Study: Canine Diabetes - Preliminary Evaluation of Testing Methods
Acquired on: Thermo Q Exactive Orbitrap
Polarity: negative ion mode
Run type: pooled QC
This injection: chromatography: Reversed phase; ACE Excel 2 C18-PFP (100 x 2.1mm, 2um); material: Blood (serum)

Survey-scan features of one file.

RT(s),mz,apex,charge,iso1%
43,348.9209,3.8e5,-,-
43,79.9565,3.8e5,-,-
43,292.0587,3.7e5,-,-
43,322.9320,3.4e5,-,-
43,328.9650,3.2e5,-,-
43,173.1046,3.2e5,-,-
43,214.6981,3.2e5,-,-
43,255.8983,3.1e5,-,-
43,332.9471,2.9e5,-,-
43,257.8960,2.9e5,-,-
43,182.8343,2.7e5,-,-
43,200.9650,2.7e5,-,-
43,244.7873,2.4e5,-,-
43,249.9535,2.4e5,-,-
43,350.0166,2.3e5,-,-
43,394.8673,2.2e5,-,-
43,330.9500,2.2e5,-,-
43,243.9182,2.2e5,-,-
43,185.9592,1.4e5,-,-
43,233.9685,1.3e5,-,-
43,273.0043,1.3e5,-,-
44,304.0705,8.0e5,-,-
44,176.0329,5.4e5,-,-
44,146.0589,3.7e5,-,-
44,173.0094,3.4e5,-,-
44,290.9628,2.7e5,-,-
44,235.9851,2.3e5,-,-
44,283.0015,2.0e5,-,-
44,249.0218,1.9e5,-,-
44,130.0146,1.7e5,-,-
44,265.0195,1.4e5,-,-
44,281.0042,6.2e5,-,-
44,288.9646,4.2e5,-,-
44,199.0195,4.0e5,-,-
44,231.0268,3.0e5,-,-
44,189.9887,2.0e5,-,-
44,196.0146,1.5e5,-,-
44,154.9283,5.1e5,-,-
44,267.0357,3.8e5,-,-
44,115.0036,3.7e5,-,-
44,132.9464,2.8e5,-,-
44,147.0299,2.4e5,-,-
44,166.0277,2.0e5,-,-
44,239.0413,2.0e5,-,-
44,219.0153,1.9e5,-,-
44,205.0350,1.8e5,-,-
44,141.0194,1.6e5,-,-
44,296.0380,2.9e5,-,-
44,230.9838,2.6e5,-,-
44,162.0408,1.9e5,-,-
44,232.9810,1.5e5,-,-
44,154.0275,1.5e5,-,-
44,142.9985,1.5e5,-,-
44,369.1213,5.6e5,-,-
44,96.9693,4.9e5,-,-
44,103.0034,4.1e5,-,-
44,167.9973,3.8e5,-,-
44,275.0537,1.6e5,-,-
44,156.9250,1.5e5,-,-
44,134.9434,1.4e5,-,-
44,177.0337,4.9e5,-,-
44,365.0897,3.0e5,-,-
44,247.0405,2.2e5,-,-
44,237.0251,1.6e5,-,-
44,409.0800,1.6e5,-,-
44,410.0993,1.4e5,-,-
44,364.0931,1.3e5,-,-
45,245.0428,6.4e5,-,-
45,411.0950,5.4e5,-,-
45,339.1102,2.4e5,-,-
45,99.0084,1.9e5,-,-
45,225.0501,1.6e5,-,-
45,130.0510,1.5e5,-,-
45,363.0745,1.4e5,-,-
45,191.0198,7.8e5,-,-
45,150.0229,6.3e5,-,-
45,122.9758,6.0e5,-,-
45,457.1005,2.9e5,-,-
45,71.0130,2.2e5,-,-
45,306.0999,2.2e5,-,-
45,274.0251,1.8e5,-,-
45,382.1040,1.6e5,-,-
45,397.1156,1.5e5,-,-
45,174.0409,1.4e5,-,-
45,275.0217,6.9e5,-,-
45,205.0522,5.5e5,-,-
45,352.0935,4.8e5,-,-
45,383.1002,4.5e5,1,10
45,555.1545,4.1e5,-,-
45,240.0332,3.7e5,-,-
45,351.0739,3.6e5,-,-
45,159.0241,3.3e5,-,-
45,215.3621,2.9e5,-,-
45,183.0068,2.6e5,-,-
45,547.1692,2.3e5,-,-
45,465.0870,2.3e5,-,-
45,403.0822,2.2e5,-,-
45,381.0850,1.8e5,-,-
45,126.9872,1.7e5,-,-
45,84.9507,1.6e5,-,-
45,140.9863,1.6e5,-,-
45,100.0163,1.6e5,-,-
45,140.0024,1.3e5,-,-
45,309.0995,6.9e5,-,-
45,249.0420,5.4e5,-,-
45,136.0074,3.8e5,-,-
45,262.0732,3.8e5,-,-
45,554.1585,2.8e5,-,-
45,152.9957,2.5e5,-,-
45,214.7083,1.7e5,-,-
45,393.1025,1.5e5,-,-
45,321.0272,1.3e5,-,-
45,503.1426,1.1e5,-,-
45,85.0289,1.1e5,-,-
45,118.0271,1.0e5,-,-
45,114.9843,4.9e5,-,-
45,195.9923,4.9e5,-,-
45,138.9707,4.8e5,-,-
45,288.0527,4.2e5,-,-
45,350.0305,4.0e5,1,11
45,321.0440,3.7e5,-,-
45,379.0678,2.3e5,-,-
45,293.0317,2.2e5,-,-
45,171.0066,2.2e5,-,-
45,126.9223,1.9e5,-,-
45,94.9804,1.7e5,-,-
45,320.0479,1.7e5,-,-
45,511.1286,1.6e5,-,-
45,160.9898,1.5e5,-,-
45,287.0565,1.4e5,-,-
45,172.0057,1.4e5,-,-
45,248.0457,1.3e5,-,-
45,303.0334,1.2e5,-,-
45,449.0295,1.2e5,-,-
45,175.0174,1.2e5,-,-
45,245.0289,1.2e5,-,-
45,257.0114,1.0e5,-,-
45,202.0021,1.0e5,-,-
45,464.0892,1.0e5,-,-
46,177.0020,7.7e5,-,-
46,138.0229,1.6e5,-,-
46,350.0775,1.2e5,-,-
46,113.9880,1.2e5,-,-
46,113.0355,1.0e5,-,-
46,203.9838,3.5e5,-,-
46,176.0051,2.9e5,-,-
46,257.0533,2.9e5,-,-
46,307.0473,2.2e5,-,-
46,264.0769,2.1e5,-,-
46,162.0091,2.0e5,-,-
46,146.8667,1.9e5,-,-
46,177.9801,1.4e5,-,-
46,351.0544,1.2e5,-,-
46,223.0961,9.9e4,-,-
46,163.0058,7.8e5,-,-
46,154.8985,7.3e5,-,-
46,309.0636,5.6e5,-,-
46,156.8954,4.7e5,-,-
46,263.0210,4.4e5,-,-
46,247.0262,3.5e5,-,-
46,187.0190,2.9e5,-,-
46,302.0062,2.4e5,-,-
46,403.1486,2.4e5,-,-
46,300.0088,2.1e5,-,-
46,321.0632,1.8e5,-,-
46,161.0264,1.7e5,-,-
46,263.0575,1.6e5,-,-
46,157.0618,1.5e5,-,-
46,308.0676,1.5e5,-,-
46,227.9834,1.5e5,-,-
46,339.0738,1.5e5,-,-
46,337.0943,1.3e5,-,-
46,187.1199,1.2e5,-,-
46,262.0248,1.1e5,-,-
46,232.0145,7.6e5,-,-
46,258.0559,3.8e5,-,-
46,102.0557,2.0e5,-,-
46,219.9688,1.5e5,-,-
46,234.0664,1.5e5,-,-
46,117.0363,1.5e5,-,-
46,344.1019,1.4e5,-,-
46,235.0267,1.4e5,-,-
46,200.0371,1.2e5,-,-
46,221.9753,1.1e5,-,-
46,185.0220,8.0e5,-,-
46,235.0626,6.2e5,-,-
46,72.9925,5.8e5,-,-
46,219.9784,2.4e5,-,-
46,144.8696,1.6e5,-,-
46,244.0265,1.5e5,-,-
46,158.8923,1.2e5,-,-
46,250.0931,1.1e5,-,-
46,171.0411,1.0e5,-,-
47,117.0193,7.4e5,-,-
47,225.9863,4.8e5,-,-
47,216.9536,1.9e5,-,-
47,71.0129,1.8e5,-,-
47,307.1147,1.8e5,-,-
47,168.0276,1.5e5,-,-
47,270.0549,1.1e5,-,-
47,315.0936,5.9e5,1,11
47,199.9691,3.3e5,-,-
47,290.0058,2.3e5,-,-
47,166.0345,2.2e5,-,-
47,254.0142,2.0e5,-,-
47,256.0129,2.0e5,-,-
47,225.0175,2.0e5,-,-
47,248.0210,1.5e5,-,-
47,350.0903,1.2e5,-,-
47,154.0202,1.1e5,-,-
47,172.0728,1.1e5,-,-
47,346.0906,6.4e5,1,12
47,116.0465,3.5e5,-,-
47,221.9972,2.1e5,-,-
47,214.9566,1.8e5,-,-
47,175.0851,1.5e5,-,-
47,220.9393,4.5e5,-,-
47,377.0854,4.0e5,1,14
47,179.0199,3.3e5,-,-
47,266.9811,3.3e5,-,-
47,258.0229,2.6e5,-,-
47,286.0660,2.1e5,-,-
47,138.8753,1.8e5,-,-
47,283.0784,1.3e5,-,-
47,116.0353,1.2e5,-,-
47,126.9051,4.8e5,-,-
47,264.0838,3.3e5,-,-
47,271.0672,2.3e5,-,-
47,71.0130,2.1e5,-,-
47,143.0462,2.0e5,-,-
47,205.0829,1.9e5,-,-
47,89.0091,1.5e5,-,-
47,356.1194,1.5e5,-,-
47,166.0177,9.9e4,-,-
48,201.8020,6.7e5,-,-
48,148.9437,5.1e5,-,-
48,193.8155,3.1e5,-,-
48,247.0072,2.8e5,-,-
48,302.1009,1.3e5,-,-
48,342.1037,1.3e5,-,-
48,244.0406,1.2e5,-,-
48,98.0244,1.1e5,-,-
48,220.0071,9.9e4,-,-
48,308.0985,5.5e5,-,-
48,312.9423,3.1e5,-,-
48,225.0262,3.1e5,-,-
48,242.0424,2.8e5,-,-
48,120.0126,2.7e5,-,-
48,154.9188,1.6e5,-,-
48,237.0147,1.6e5,-,-
48,296.0620,2.5e5,1,13
48,71.0131,2.0e5,-,-
48,74.9613,1.5e5,-,-
48,204.9052,1.3e5,-,-
48,258.9233,1.0e5,-,-
48,193.0133,8.1e5,1,5
48,228.9600,3.9e5,-,-
48,166.0286,1.1e5,-,-
48,206.0668,6.3e5,1,9
48,119.9470,3.5e5,-,-
48,216.9391,3.5e5,-,-
48,88.9652,1.9e5,-,-
48,126.9439,1.7e5,-,-
48,121.9441,1.3e5,-,-
48,243.0175,1.0e5,-,-
49,194.0586,1.9e5,-,-
49,114.0308,1.2e5,-,-
49,173.9654,1.9e5,-,-
49,162.0771,7.3e5,1,7
49,160.0616,3.1e5,-,-
49,203.0509,1.3e5,-,-
49,178.0394,1.6e5,-,-
49,230.0614,1.3e5,-,-
49,266.0876,1.3e5,-,-
49,228.0642,3.5e5,-,-
49,300.0391,3.1e5,-,-
49,310.0779,3.0e5,-,-
49,118.0146,1.5e5,-,-
49,84.0087,1.3e5,-,-
49,249.0142,1.1e5,-,-
50,194.1033,8.0e5,1,9
50,82.9537,6.3e5,-,-
50,164.9271,4.3e5,-,-
50,84.9507,2.3e5,-,-
50,134.9938,2.2e5,-,-
50,205.0353,1.2e5,-,-
50,128.9806,1.2e5,-,-
50,170.0573,1.0e5,-,-
50,297.0462,5.6e5,1,13
50,162.9777,5.1e5,-,-
50,253.0567,4.1e5,1,9
50,114.0196,3.4e5,-,-
50,173.0067,3.2e5,-,-
50,189.0880,2.3e5,-,-
50,226.0567,2.2e5,-,-
50,88.0036,1.9e5,-,-
50,251.0406,1.2e5,-,-
50,299.0986,1.2e5,-,-
50,244.0953,1.0e5,-,-
50,180.0337,4.4e5,1,4
50,261.0724,4.0e5,1,11
50,175.0723,3.7e5,1,5
50,163.0613,2.5e5,-,-
50,228.9961,2.5e5,-,-
50,164.9748,1.9e5,-,-
50,166.9244,1.6e5,-,-
50,211.0822,1.1e5,-,-
50,110.9755,5.1e5,-,-
50,131.0098,2.7e5,-,-
50,165.0766,1.7e5,-,-
50,152.9862,1.3e5,-,-
50,156.9754,4.2e5,-,-
50,269.0875,2.8e5,1,14
50,216.9966,2.4e5,-,-
50,201.9686,2.0e5,-,-
50,262.9358,1.6e5,-,-
50,297.0029,1.1e5,-,-
50,234.9771,1.0e5,-,-
51,281.0512,7.6e5,1,10
51,306.9254,5.7e5,1,8
51,89.0101,2.0e5,-,-
51,172.9406,1.1e5,-,-
51,261.0227,1.1e5,-,-
51,127.0513,4.0e5,1,5
51,219.0315,3.0e5,-,-
51,100.0401,3.0e5,-,-
51,72.9925,6.5e5,-,-
51,97.0040,4.7e5,-,-
51,239.0771,3.2e5,1,6
51,263.0578,2.2e5,-,-
51,218.9458,1.7e5,-,-
51,187.0473,1.7e5,-,-
51,211.0282,1.7e5,-,-
51,130.0146,1.6e5,-,-
51,132.9674,1.4e5,-,-
51,202.9415,1.4e5,-,-
51,186.9648,1.4e5,-,-
51,219.0985,1.3e5,-,-
51,174.9560,6.4e5,-,-
51,132.0125,4.1e5,-,-
51,261.0421,3.2e5,1,11
51,247.0267,2.6e5,-,-
51,236.9706,2.6e5,-,-
51,189.0212,2.5e5,-,-
51,377.0854,2.4e5,-,-
51,117.9863,2.1e5,-,-
51,142.9961,1.7e5,-,-
51,341.1090,1.3e5,-,-
51,146.9611,1.0e5,-,-
52,239.0408,3.9e5,1,11
52,323.0730,2.2e5,-,-
52,100.9878,1.6e5,-,-
52,182.0129,6.1e5,-,-
52,431.1039,4.3e5,1,17
52,387.1146,3.9e5,-,-
52,145.0076,2.2e5,-,-
52,231.9557,1.3e5,-,-
52,323.0075,1.0e5,-,-
52,159.0106,9.8e4,-,-
52,280.9974,1.9e5,-,-
52,455.9718,1.8e5,-,-
52,425.0423,1.7e5,-,-
52,222.9351,1.7e5,-,-
52,233.0470,1.7e5,-,-
52,456.9795,1.3e5,-,-
52,232.9743,1.3e5,-,-
52,115.0148,1.0e5,-,-
52,237.0495,2.7e5,-,-
52,276.0663,1.8e5,-,-
52,419.0267,1.7e5,-,-
52,348.9985,1.3e5,-,-
52,404.0643,1.4e5,-,-
52,411.0320,1.1e5,-,-
52,216.9922,1.1e5,-,-
53,347.0036,4.3e5,-,-
53,658.0680,2.9e5,1,64
53,287.0531,2.4e5,-,-
53,341.0032,1.1e5,-,-
53,688.9971,2.1e5,-,-
53,690.0029,1.7e5,1,45
53,427.0201,1.5e5,-,-
53,305.0620,1.1e5,-,-
53,312.0929,1.1e5,-,-
53,629.1135,4.3e5,-,-
53,270.0283,1.1e5,-,-
53,444.1341,1.0e5,-,-
53,660.0413,5.5e5,1,53
53,177.0041,3.4e5,-,-
53,198.0492,1.4e5,-,-
53,166.0387,1.2e5,-,-
53,134.0281,1.1e5,-,-
53,631.0886,4.5e5,1,37
53,340.0005,4.3e5,-,-
53,138.9706,2.7e5,-,-
53,342.9860,1.6e5,-,-
53,762.1599,1.3e5,-,-
53,752.1912,1.2e5,-,-
53,790.1429,1.2e5,-,-
53,86.0239,9.9e4,-,-
54,307.0786,4.5e5,-,-
